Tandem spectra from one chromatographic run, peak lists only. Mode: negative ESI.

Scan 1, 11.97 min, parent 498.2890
498.2890|100

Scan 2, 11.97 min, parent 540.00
540.0000|100

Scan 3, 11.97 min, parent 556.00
556.0000|100

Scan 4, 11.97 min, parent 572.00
572.0000|100

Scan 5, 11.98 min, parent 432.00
432.0000|100

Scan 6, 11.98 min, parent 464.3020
464.3020|100

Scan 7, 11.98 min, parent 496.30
496.3000|100

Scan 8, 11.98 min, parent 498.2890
498.2890|100

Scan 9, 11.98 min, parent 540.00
540.0000|100

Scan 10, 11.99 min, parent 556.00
556.0000|100

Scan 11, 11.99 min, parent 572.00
572.0000|100

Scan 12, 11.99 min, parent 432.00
432.0000|100

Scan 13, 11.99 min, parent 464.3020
464.3020|100

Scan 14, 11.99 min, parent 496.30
496.3000|100

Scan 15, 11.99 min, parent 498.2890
498.2890|100

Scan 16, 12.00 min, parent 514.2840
514.2840|100

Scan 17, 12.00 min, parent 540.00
540.0000|100

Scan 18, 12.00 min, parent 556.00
556.0000|100

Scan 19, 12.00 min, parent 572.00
572.0000|100

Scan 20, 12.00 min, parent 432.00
432.0000|100

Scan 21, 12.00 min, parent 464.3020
464.3020|100

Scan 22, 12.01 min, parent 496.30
496.3000|100

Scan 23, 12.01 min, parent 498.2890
498.2890|100

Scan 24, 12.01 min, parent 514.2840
514.2840|100

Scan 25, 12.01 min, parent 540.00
540.0000|100

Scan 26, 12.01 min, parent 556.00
556.0000|100

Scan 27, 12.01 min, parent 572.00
572.0000|100

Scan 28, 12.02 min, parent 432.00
432.0000|100

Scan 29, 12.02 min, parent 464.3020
464.3020|100

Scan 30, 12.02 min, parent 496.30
496.3000|100

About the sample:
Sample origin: Mus musculus
Mass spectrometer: Thermo TSQ Quantiva
Preparation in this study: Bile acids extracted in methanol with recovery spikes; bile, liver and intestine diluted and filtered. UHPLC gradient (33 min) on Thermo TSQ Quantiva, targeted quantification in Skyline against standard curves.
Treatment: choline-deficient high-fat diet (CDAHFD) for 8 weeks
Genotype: wild type (TCF7L2 LoxP/LoxP control)
Material: Liver
Method: bile acid analysis, targeted LC-MS
Study: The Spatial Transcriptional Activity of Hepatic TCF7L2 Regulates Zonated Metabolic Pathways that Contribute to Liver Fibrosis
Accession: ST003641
